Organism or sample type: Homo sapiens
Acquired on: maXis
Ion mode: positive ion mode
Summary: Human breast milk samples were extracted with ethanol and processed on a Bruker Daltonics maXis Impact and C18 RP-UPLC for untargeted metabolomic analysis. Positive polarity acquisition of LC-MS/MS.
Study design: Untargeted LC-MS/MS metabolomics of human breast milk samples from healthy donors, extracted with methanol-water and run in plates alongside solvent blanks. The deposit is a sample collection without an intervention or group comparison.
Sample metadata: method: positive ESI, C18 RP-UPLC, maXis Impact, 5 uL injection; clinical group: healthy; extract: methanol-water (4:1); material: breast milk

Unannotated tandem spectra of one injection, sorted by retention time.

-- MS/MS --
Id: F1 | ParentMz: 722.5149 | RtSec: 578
ProductMz & norm. int. \\
608.3960 & 14 \\
551.3297 & 24 \\
475.3001 & 13 \\
364.2641 & 15 \\
362.2736 & 18 \\
361.2747 & 100 \\
341.1822 & 12 \\
330.2764 & 13 \\
203.1267 & 12 \\
184.0699 & 31 \\
175.1284 & 10 \\
173.1331 & 10 \\
119.0876 & 20 \\
87.0428 & 11 \\

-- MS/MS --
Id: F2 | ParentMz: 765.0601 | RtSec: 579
ProductMz & norm. int. \\
762.6409 & 12 \\
721.4651 & 10 \\
627.5353 & 20 \\
625.5219 & 18 \\
623.5079 & 20 \\
467.4062 & 10 \\
186.0752 & 11 \\
185.0848 & 9 \\
184.0727 & 100 \\
175.1389 & 12 \\
173.1335 & 8 \\
164.0091 & 20 \\
117.0907 & 22 \\
97.0630 & 9 \\

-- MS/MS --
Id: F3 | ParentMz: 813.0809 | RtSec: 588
ProductMz & norm. int. \\
796.5588 & 10 \\
738.5134 & 10 \\
737.5023 & 18 \\
679.4669 & 19 \\
621.4187 & 23 \\
619.3973 & 9 \\
563.3785 & 28 \\
505.3425 & 14 \\
447.2914 & 20 \\
389.2473 & 21 \\
291.2178 & 13 \\
184.0753 & 100 \\
175.1348 & 19 \\
117.0871 & 16 \\

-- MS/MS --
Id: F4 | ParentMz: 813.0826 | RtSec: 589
ProductMz & norm. int. \\
795.5535 & 25 \\
737.5034 & 12 \\
679.4700 & 11 \\
563.3821 & 8 \\
506.3442 & 10 \\
505.3397 & 20 \\
389.2483 & 13 \\
372.2503 & 7 \\
371.2419 & 7 \\
255.1770 & 7 \\
233.1770 & 13 \\
185.0760 & 9 \\
184.0737 & 100 \\
175.1349 & 9 \\

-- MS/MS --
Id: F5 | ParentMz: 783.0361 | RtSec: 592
ProductMz & norm. int. \\
765.4994 & 8 \\
707.4560 & 5 \\
649.4132 & 10 \\
591.3720 & 13 \\
533.3192 & 10 \\
417.2468 & 13 \\
341.2014 & 5 \\
319.2083 & 8 \\
255.1610 & 5 \\
203.1196 & 5 \\
184.0740 & 100 \\
175.1371 & 10 \\
131.0865 & 5 \\
87.0455 & 5 \\

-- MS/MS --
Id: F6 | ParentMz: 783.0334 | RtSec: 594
ProductMz & norm. int. \\
765.4910 & 10 \\
708.4534 & 10 \\
707.4532 & 12 \\
592.3882 & 10 \\
591.3785 & 18 \\
533.3323 & 21 \\
476.2984 & 11 \\
475.2861 & 29 \\
417.2501 & 11 \\
203.1264 & 14 \\
184.0722 & 100 \\
157.1234 & 10 \\
117.0909 & 30 \\
87.0477 & 23 \\

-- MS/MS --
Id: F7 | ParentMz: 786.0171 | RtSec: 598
ProductMz & norm. int. \\
786.0179 & 29 \\
708.4518 & 5 \\
650.4198 & 4 \\
603.5444 & 10 \\
591.3685 & 5 \\
533.3509 & 13 \\
531.3166 & 5 \\
475.2861 & 14 \\
417.2451 & 11 \\
184.0727 & 100 \\
141.1645 & 5 \\
127.1296 & 7 \\
115.0784 & 6 \\
88.0476 & 5 \\

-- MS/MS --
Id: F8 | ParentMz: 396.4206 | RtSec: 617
ProductMz & norm. int. \\
396.4250 & 100 \\
394.3424 & 8 \\
356.1689 & 6 \\
340.3435 & 5 \\
313.0577 & 6 \\
284.2192 & 5 \\
256.2586 & 6 \\
213.0578 & 8 \\
200.8902 & 8 \\
200.2031 & 6 \\
194.1843 & 5 \\
172.1729 & 6 \\
144.1366 & 27 \\
